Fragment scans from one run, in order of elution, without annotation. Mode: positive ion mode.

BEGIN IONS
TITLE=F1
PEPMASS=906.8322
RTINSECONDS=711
226.952 100
634.878 45
362.927 37
702.865 26
770.847 21
498.892 21
566.882 16
294.941 13
520.246 12
635.875 11
END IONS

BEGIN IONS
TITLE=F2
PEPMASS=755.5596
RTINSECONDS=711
711.378 100
712.383 55
710.382 40
753.547 33
713.384 23
752.403 7
755.556 6
714.386 6
753.409 5
709.373 4
END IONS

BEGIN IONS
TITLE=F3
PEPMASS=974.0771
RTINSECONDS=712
466.534 100
467.536 48
226.952 29
362.925 26
634.872 11
770.843 10
566.883 10
906.807 9
702.873 8
430.915 8
END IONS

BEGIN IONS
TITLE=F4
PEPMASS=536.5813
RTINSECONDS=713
536.575 100
284.297 13
226.951 8
534.594 7
492.547 7
534.554 7
471.790 7
520.554 6
533.480 6
533.329 6
END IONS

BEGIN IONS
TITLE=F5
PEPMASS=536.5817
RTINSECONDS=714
536.576 100
534.552 19
265.965 10
533.832 9
534.836 9
284.294 8
362.923 8
534.343 8
495.601 6
313.334 6
END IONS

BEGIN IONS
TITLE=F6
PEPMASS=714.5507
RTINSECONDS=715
714.546 100
226.953 81
459.318 58
430.919 27
460.323 22
711.438 22
684.649 21
524.919 21
410.184 18
353.921 18
END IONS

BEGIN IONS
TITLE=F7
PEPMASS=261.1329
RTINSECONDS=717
261.130 100
259.150 16
130.055 9
258.279 9
178.983 8
136.083 7
259.033 7
161.104 6
END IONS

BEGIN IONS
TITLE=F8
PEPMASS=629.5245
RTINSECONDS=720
629.524 100
373.280 62
226.949 32
374.281 19
626.632 15
430.911 9
282.271 8
532.520 7
122.098 7
363.916 7
END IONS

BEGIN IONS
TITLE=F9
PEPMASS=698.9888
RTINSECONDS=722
226.952 100
430.916 53
698.987 38
566.883 22
629.527 19
498.899 17
634.880 16
635.435 16
695.487 16
362.922 15
END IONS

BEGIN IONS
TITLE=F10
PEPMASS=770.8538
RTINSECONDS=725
226.951 100
430.913 41
566.887 35
158.965 23
498.900 23
770.851 18
362.924 18
635.415 17
702.860 15
393.205 13
END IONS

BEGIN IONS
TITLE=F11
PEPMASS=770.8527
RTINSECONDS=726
226.952 100
430.913 53
498.902 46
566.887 37
158.965 36
108.081 32
701.559 21
634.876 14
702.870 14
770.864 14
END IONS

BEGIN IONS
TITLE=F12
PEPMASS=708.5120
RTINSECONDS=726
708.507 100
663.455 99
495.265 94
706.143 67
496.271 60
551.328 57
664.457 56
706.478 43
552.328 37
439.205 29
END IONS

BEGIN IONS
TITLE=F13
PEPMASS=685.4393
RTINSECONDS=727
685.437 100
END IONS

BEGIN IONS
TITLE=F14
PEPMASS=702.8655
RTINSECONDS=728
226.950 100
430.912 87
445.300 58
362.925 52
158.965 48
495.261 31
663.451 28
635.429 23
698.986 18
566.884 18
END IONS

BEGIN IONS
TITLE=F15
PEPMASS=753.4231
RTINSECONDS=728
685.435 100
686.434 52
709.378 28
711.376 28
710.383 26
687.436 13
712.384 11
753.417 11
412.240 7
226.953 6
END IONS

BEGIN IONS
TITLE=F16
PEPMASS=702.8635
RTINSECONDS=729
430.919 100
226.951 59
635.428 39
158.965 32
362.934 31
566.885 27
495.259 24
446.302 21
685.440 19
636.440 18
END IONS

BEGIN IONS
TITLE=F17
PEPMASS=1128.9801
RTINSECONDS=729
466.534 100
467.536 39
1128.975 13
686.427 7
469.546 6
158.963 6
685.428 6
694.823 6
226.954 6
468.398 5
END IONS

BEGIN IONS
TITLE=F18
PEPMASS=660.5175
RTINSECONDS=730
495.263 100
383.140 43
607.391 43
439.204 37
496.267 34
642.508 28
551.329 20
136.036 20
628.485 13
327.074 11
END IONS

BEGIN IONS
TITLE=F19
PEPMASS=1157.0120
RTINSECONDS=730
494.563 100
495.567 45
226.951 21
362.924 17
1157.019 15
498.900 14
685.434 10
496.567 8
770.843 7
430.915 6
END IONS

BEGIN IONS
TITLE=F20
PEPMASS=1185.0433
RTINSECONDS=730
522.599 100
523.600 28
1185.037 15
226.948 15
430.913 9
524.609 8
519.567 8
685.444 7
686.433 7
659.388 7
END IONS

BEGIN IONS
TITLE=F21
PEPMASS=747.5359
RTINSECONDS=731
709.375 100
710.386 48
747.538 40
685.433 25
711.378 16
745.424 13
551.329 13
745.570 12
200.956 12
571.491 11
END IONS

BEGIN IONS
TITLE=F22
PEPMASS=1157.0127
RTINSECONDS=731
494.564 100
495.568 28
496.571 12
685.441 11
1157.010 10
226.952 10
404.917 6
362.927 5
498.905 5
747.518 5
END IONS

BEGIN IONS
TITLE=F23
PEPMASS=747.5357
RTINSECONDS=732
709.381 100
710.379 53
747.534 41
744.829 36
685.435 30
711.374 23
745.842 18
663.458 15
158.966 14
571.495 14
END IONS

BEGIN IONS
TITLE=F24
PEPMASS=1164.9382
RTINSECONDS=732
685.432 100
686.436 68
226.951 32
687.437 17
158.966 16
1164.936 15
498.902 13
362.932 12
488.872 10
983.181 10
END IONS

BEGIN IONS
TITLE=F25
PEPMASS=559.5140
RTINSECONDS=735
559.517 100
493.115 7
300.195 6
452.289 6
352.888 5
336.937 5
184.882 5
538.979 5
557.517 5
129.857 5
END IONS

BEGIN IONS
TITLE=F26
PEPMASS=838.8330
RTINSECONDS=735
226.951 100
702.864 40
430.914 34
173.079 27
566.887 22
362.929 20
771.428 19
770.849 17
498.903 17
431.909 13
END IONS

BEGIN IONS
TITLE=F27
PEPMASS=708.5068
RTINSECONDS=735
706.151 100
706.480 86
708.510 52
663.451 48
706.818 37
440.196 23
495.269 20
664.453 20
226.952 20
551.323 18
END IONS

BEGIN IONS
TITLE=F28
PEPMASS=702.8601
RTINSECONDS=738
226.950 100
430.912 92
566.885 32
635.425 32
362.929 30
698.985 24
636.428 22
393.199 21
498.904 21
567.890 17
END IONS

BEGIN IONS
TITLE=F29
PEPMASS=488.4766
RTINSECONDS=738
488.479 100
216.921 21
226.952 15
485.798 13
485.276 13
486.500 11
232.914 10
485.335 9
354.894 9
351.199 8
END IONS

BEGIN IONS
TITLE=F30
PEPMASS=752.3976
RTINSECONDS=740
709.373 100
711.377 60
710.377 37
685.432 23
749.534 19
713.379 18
226.952 16
712.382 11
270.145 10
706.481 10
END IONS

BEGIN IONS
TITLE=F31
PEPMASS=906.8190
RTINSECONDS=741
226.952 100
158.964 35
362.929 25
634.875 18
498.900 17
770.850 17
636.443 15
566.886 13
635.434 13
228.950 13
END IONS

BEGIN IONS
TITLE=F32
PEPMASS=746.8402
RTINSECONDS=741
746.846 100
709.380 76
710.384 43
226.952 27
711.375 16
522.593 13
472.902 11
744.570 9
430.914 9
706.133 9
END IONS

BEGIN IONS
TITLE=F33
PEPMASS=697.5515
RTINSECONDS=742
445.303 100
697.559 76
430.919 55
226.952 37
422.882 24
362.923 20
311.294 19
621.413 18
635.432 17
267.850 16
END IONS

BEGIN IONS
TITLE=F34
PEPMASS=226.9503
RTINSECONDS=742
158.964 100
184.888 11
195.107 9
185.110 8
159.966 8
90.973 7
160.840 7
122.090 7
184.099 7
210.120 7
END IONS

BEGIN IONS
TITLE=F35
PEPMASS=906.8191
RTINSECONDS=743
226.951 100
362.926 34
771.415 20
702.855 20
566.890 18
636.433 18
634.873 17
770.861 16
498.896 16
635.425 15
END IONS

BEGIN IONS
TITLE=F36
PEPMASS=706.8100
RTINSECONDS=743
226.953 100
706.820 81
430.914 47
362.919 45
466.533 32
566.887 32
703.553 31
635.427 30
158.964 30
663.439 28
END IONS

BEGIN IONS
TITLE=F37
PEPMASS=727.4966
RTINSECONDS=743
685.435 100
686.437 57
687.438 20
226.950 12
727.506 10
706.140 7
688.442 7
706.485 5
725.553 4
445.299 4
END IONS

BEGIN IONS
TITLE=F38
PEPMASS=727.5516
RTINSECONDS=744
685.434 100
686.439 38
727.557 25
445.303 12
687.436 9
706.485 7
706.153 4
158.965 4
724.598 4
662.476 4
END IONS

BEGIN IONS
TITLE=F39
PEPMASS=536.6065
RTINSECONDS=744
536.613 100
158.968 16
492.544 16
339.723 13
512.338 13
287.153 12
147.081 12
533.342 12
283.282 11
417.241 11
END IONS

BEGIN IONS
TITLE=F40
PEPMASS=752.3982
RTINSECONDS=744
709.379 100
710.385 49
711.381 45
712.380 41
226.952 27
748.849 23
685.441 21
362.924 17
566.893 16
748.660 16
END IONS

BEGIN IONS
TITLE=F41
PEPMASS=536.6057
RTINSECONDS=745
536.610 100
533.475 15
533.546 15
282.282 14
534.559 13
430.905 13
413.210 11
453.862 10
498.359 10
196.991 9
END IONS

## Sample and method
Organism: Cyanobacteria
Mass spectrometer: maXis
Preparation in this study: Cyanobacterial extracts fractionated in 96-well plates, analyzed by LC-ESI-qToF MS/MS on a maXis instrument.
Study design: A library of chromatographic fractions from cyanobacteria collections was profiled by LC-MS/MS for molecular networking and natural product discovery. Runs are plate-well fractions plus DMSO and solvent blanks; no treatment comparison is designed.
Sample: method: LC-ESI-qToF MS/MS, maXis
Dataset: Cyanobacteria
Repository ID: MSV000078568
